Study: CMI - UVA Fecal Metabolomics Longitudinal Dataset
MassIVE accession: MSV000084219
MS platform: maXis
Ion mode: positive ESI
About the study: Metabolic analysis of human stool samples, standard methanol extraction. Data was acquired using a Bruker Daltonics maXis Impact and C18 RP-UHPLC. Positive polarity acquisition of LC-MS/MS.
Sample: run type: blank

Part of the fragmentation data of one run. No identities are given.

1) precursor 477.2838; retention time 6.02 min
83.019	55
85.098	88
133.107	53
140.916	52
195.069	53
215.022	63
233.093	53
238.983	78
251.933	72
262.972	55
344.979	72
441.173	61
475.310	235
477.285	999

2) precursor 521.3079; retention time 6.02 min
99.040	133
133.085	151
166.997	98
182.053	112
219.803	103
221.137	109
229.993	98
234.036	100
257.987	154
301.039	92
307.146	148
470.396	174
519.338	112
521.309	999

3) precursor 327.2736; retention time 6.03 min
77.006	787
81.072	227
82.944	177
95.013	575
97.093	242
123.118	207
130.889	182
140.985	182
144.096	227
245.160	187
277.047	182
309.268	202
325.165	267
327.274	999

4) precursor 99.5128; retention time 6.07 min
77.997	59
79.000	90
82.062	66
82.996	68
86.021	102
87.005	79
88.003	158
88.026	99
96.012	136
97.010	999
97.952	120

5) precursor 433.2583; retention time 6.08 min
80.947	110
95.041	122
138.991	80
156.946	77
157.015	107
177.097	83
224.046	80
227.058	74
271.961	83
334.846	77
376.181	98
388.787	146
431.287	95
433.258	999

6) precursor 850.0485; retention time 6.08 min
159.062	133
161.080	168
193.130	124
227.923	171
248.920	276
260.941	143
336.932	152
412.141	149
467.874	127
675.984	136
677.993	183
808.001	999
809.008	195
850.055	130

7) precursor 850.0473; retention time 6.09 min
167.944	121
236.973	105
237.109	113
240.965	107
244.938	185
351.115	129
351.911	121
506.454	110
569.713	97
681.900	113
767.091	126
808.000	999
808.284	99
809.014	158

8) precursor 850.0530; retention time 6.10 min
164.956	82
182.973	80
245.941	199
248.755	91
298.982	87
350.972	89
424.842	89
448.900	115
563.966	104
677.001	95
808.002	999
809.008	115
847.103	87
850.049	119

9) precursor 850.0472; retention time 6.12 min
79.990	131
140.067	166
155.108	118
175.993	121
212.918	209
229.919	134
243.953	121
244.056	121
277.935	144
319.932	163
808.000	999
808.181	134
808.992	392
809.028	408

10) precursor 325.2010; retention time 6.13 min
77.007	155
84.083	61
95.018	72
107.045	57
109.103	51
111.116	51
143.016	84
161.030	54
179.981	67
182.996	54
193.036	81
215.053	49
277.221	52
325.203	999

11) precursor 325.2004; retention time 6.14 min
75.026	35
77.005	40
95.017	41
97.061	54
119.083	37
145.044	49
151.916	45
235.138	33
241.027	37
269.150	33
285.023	33
297.853	37
317.992	37
325.202	999

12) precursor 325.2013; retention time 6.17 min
77.004	270
95.014	75
115.054	79
132.064	85
145.064	79
168.939	81
169.109	91
179.069	112
186.952	73
194.118	75
256.863	73
267.031	93
268.876	77
325.202	999

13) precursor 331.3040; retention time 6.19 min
77.005	116
97.102	140
98.921	125
99.064	131
105.034	316
123.892	131
149.061	999
154.997	116
167.088	119
181.950	104
224.871	107
251.141	125
251.188	113
329.207	137

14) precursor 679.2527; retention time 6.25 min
194.980	145
197.965	180
200.069	145
337.105	999
338.115	290
365.140	999
366.140	339
367.152	138
390.053	131
409.172	145
454.990	176
476.894	198
549.093	141
677.449	187

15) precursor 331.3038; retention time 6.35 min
91.052	137
105.034	274
128.095	84
129.077	162
144.000	123
149.061	999
152.100	91
172.886	109
191.870	113
239.977	137
247.825	88
304.847	102
329.227	81
329.268	95

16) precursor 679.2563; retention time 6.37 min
174.990	121
190.107	97
194.125	109
196.071	133
231.034	127
280.068	115
302.836	103
337.099	265
338.110	127
339.175	112
349.019	97
365.104	168
365.136	999
384.088	97

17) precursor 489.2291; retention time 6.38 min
79.059	34
105.071	999
106.074	68
119.050	133
121.066	86
129.056	39
179.014	37
184.933	36
201.029	31
249.117	116

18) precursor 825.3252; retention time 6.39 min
89.060	35
250.122	35
265.100	36
337.104	135
367.149	33
511.129	30
511.211	999
512.212	347
513.226	70

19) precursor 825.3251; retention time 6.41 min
119.052	38
337.104	139
338.109	37
511.209	999
512.212	427
512.887	31
634.829	32

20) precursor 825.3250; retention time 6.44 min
133.094	67
160.107	51
214.117	47
285.005	44
306.928	47
337.102	170
396.307	54
511.208	999
511.467	44
512.216	101
513.217	69
595.090	50
781.295	44
822.039	62

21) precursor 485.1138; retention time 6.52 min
105.037	95
115.962	105
147.078	102
155.999	89
176.975	97
181.087	89
189.001	84
210.037	82
223.066	112
225.054	125
266.954	95
284.050	92
459.502	92
485.118	999

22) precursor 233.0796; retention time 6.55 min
105.034	158
109.932	175
169.950	128
178.997	137
190.000	111
191.025	141
191.106	102
200.940	158
203.137	192
211.069	115
217.034	102
233.083	999

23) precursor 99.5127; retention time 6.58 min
75.948	55
79.002	185
83.995	68
88.005	556
88.029	77
96.010	192
97.010	999
97.085	97
98.009	515

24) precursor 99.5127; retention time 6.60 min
77.999	132
79.001	86
79.997	122
87.006	224
88.006	999
89.000	135
94.029	221
96.009	113
97.010	839
97.034	116
98.007	648

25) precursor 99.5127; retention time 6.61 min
78.997	113
85.942	53
87.955	58
88.004	392
97.009	999
98.006	201

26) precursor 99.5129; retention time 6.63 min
75.945	77
78.995	111
83.997	98
84.949	92
85.022	103
87.017	137
88.004	999
89.004	378
94.943	69
96.009	296
97.011	653
97.095	151
98.010	238

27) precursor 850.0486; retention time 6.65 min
167.938	134
207.960	134
211.027	142
261.120	160
276.917	134
314.849	149
328.960	138
357.951	131
365.139	272
563.976	200
635.981	134
675.989	436
808.006	999
809.008	414

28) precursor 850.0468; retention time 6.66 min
123.082	88
178.085	99
182.973	112
227.936	92
233.906	105
245.935	136
346.008	90
359.946	125
479.793	90
563.973	138
655.962	116
695.994	94
808.000	999
809.004	143

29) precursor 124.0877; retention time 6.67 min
78.032	149
84.958	223
116.930	156
116.969	97
124.087	999

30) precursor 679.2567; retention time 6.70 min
259.783	67
337.104	617
338.111	110
350.958	92
353.276	65
365.140	999
366.134	171
367.139	83
367.169	81
419.197	67
476.146	95
486.195	67
509.252	88
595.911	79

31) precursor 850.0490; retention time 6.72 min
153.002	187
212.914	135
259.939	133
359.949	116
543.967	157
546.666	116
563.961	185
583.837	153
655.985	118
675.985	167
807.996	999
809.008	155
810.004	153
850.050	116

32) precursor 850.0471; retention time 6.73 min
162.087	69
227.001	81
237.014	74
258.054	79
290.876	83
292.926	69
433.943	65
480.010	69
676.004	100
697.007	63
807.887	122
808.006	999
808.999	153
850.037	65

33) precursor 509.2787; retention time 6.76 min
123.040	130
131.006	137
158.135	173
163.077	155
181.109	115
192.034	119
233.926	119
251.091	141
291.115	119
298.856	166
326.706	188
393.272	141
475.119	162
509.274	999

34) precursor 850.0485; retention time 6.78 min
213.057	89
227.928	197
245.942	95
253.148	93
285.102	100
299.931	95
324.930	91
434.953	102
515.429	95
675.985	236
693.969	85
808.000	999
808.986	89
809.021	122

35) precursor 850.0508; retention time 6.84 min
85.064	119
154.993	114
175.038	114
227.923	218
228.911	150
245.934	130
248.909	122
339.048	106
446.070	130
543.959	135
655.974	153
807.921	117
807.996	999
809.018	213

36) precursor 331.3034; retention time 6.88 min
77.005	305
103.058	208
111.041	194
111.070	213
117.073	176
141.093	231
149.060	999
151.076	227
277.920	185
283.892	245
307.205	185
308.898	361
313.293	282
329.158	240

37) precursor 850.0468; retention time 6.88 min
149.948	208
154.998	137
224.004	140
232.066	162
236.957	147
245.932	241
339.960	234
446.129	140
604.902	144
655.999	158
676.006	338
807.991	999
808.988	349
809.050	284

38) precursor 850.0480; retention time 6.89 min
171.031	134
185.948	194
226.914	153
227.930	127
248.913	194
267.013	205
319.948	157
409.262	142
507.020	179
529.910	130
675.975	298
738.850	134
808.005	999
809.006	391

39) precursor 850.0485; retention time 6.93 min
167.945	68
209.036	65
236.967	70
245.942	107
246.921	75
248.920	80
283.078	72
319.934	62
365.155	86
508.821	70
554.692	70
807.996	999
809.028	180
850.058	152

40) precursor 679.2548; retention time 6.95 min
78.028	112
142.990	109
185.053	112
185.080	129
198.994	125
269.279	109
303.802	125
337.109	363
360.793	129
365.139	999
366.143	264
407.321	162
510.300	122
563.383	152

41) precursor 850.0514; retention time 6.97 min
96.046	90
167.961	87
206.996	108
233.926	94
247.903	104
247.936	132
253.885	115
299.932	111
339.958	125
467.520	94
543.966	132
675.985	106
807.998	999
809.000	424

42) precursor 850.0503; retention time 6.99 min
140.068	100
193.044	132
195.178	103
217.958	89
228.909	219
246.922	154
259.243	86
277.071	97
406.011	95
618.178	111
675.967	124
792.935	97
807.997	999
808.999	235

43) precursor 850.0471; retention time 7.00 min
169.119	141
193.988	111
227.936	129
266.832	114
269.953	111
299.931	111
317.949	135
375.957	120
520.794	129
675.980	165
807.922	162
807.994	999
809.010	222
850.034	120

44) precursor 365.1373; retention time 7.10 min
115.055	117
121.066	33
184.882	48
191.071	54
192.015	56
204.004	41
207.094	51
223.999	33
243.104	33
255.903	53
294.880	47
324.080	42
356.105	70
365.139	999

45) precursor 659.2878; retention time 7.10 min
99.079	69
119.073	71
181.080	61
230.928	63
299.728	85
337.015	81
367.156	93
447.295	93
460.680	64
485.663	69
496.332	63
503.321	68
656.404	105
659.285	999

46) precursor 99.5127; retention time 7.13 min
78.997	153
88.004	455
89.002	407
97.009	999
98.006	699

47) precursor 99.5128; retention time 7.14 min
76.936	40
77.999	59
78.999	128
83.997	90
88.004	415
89.001	247
97.011	999
98.005	192

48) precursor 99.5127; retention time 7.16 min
78.999	151
79.998	45
87.006	54
88.006	631
89.003	109
91.887	54
92.948	93
93.060	62
96.010	48
96.948	67
97.009	999
98.006	308

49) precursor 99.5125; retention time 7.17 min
78.998	222
88.006	148
92.986	85
97.009	999
97.033	50
97.121	74
97.948	66
98.009	157

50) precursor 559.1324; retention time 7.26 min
87.046	30
137.131	26
205.015	30
223.067	44
224.062	25
225.058	59
227.041	26
277.216	25
302.050	25
355.069	39
357.066	87
374.096	62
493.107	25
559.135	999

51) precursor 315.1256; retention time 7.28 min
79.024	78
99.068	84
105.034	140
106.036	108
131.092	74
132.995	56
149.061	999
150.065	211
179.063	56
206.177	84
223.060	76
233.897	64
235.881	104
260.039	106

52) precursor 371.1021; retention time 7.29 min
77.006	225
91.059	276
167.058	167
252.925	188
253.028	170
267.000	194
268.977	307
285.013	999
303.016	167
316.830	194
331.305	815
355.075	719
356.070	174
357.076	303

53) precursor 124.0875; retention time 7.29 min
81.071	91
83.058	94
90.049	31
90.119	114
102.957	104
116.970	242
117.944	86
124.089	999

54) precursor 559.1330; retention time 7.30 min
133.084	72
191.184	85
266.992	92
275.155	88
283.045	74
294.949	79
301.065	160
337.104	72
367.216	92
371.112	95
373.101	92
471.422	72
521.780	77
559.128	999

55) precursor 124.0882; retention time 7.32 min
83.058	72
115.963	288
116.971	165
124.089	999

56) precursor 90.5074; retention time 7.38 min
78.999	192
83.939	82
84.994	367
88.004	999
88.024	179
89.005	188

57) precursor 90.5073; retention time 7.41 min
81.152	90
85.024	88
88.004	999
88.997	166

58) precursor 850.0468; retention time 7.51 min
157.085	136
175.988	141
193.970	102
225.929	99
227.930	144
245.941	221
277.039	107
319.931	114
338.105	102
411.206	107
675.985	161
808.002	999
809.003	164
850.057	169

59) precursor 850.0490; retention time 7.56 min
161.029	74
171.959	85
215.147	85
228.910	127
234.975	94
245.937	98
253.968	80
523.954	96
583.965	87
675.987	120
687.579	89
808.004	999
809.007	420
850.059	78

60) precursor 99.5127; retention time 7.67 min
79.001	35
88.005	530
89.004	213
90.002	46
92.947	80
97.009	999
98.009	159
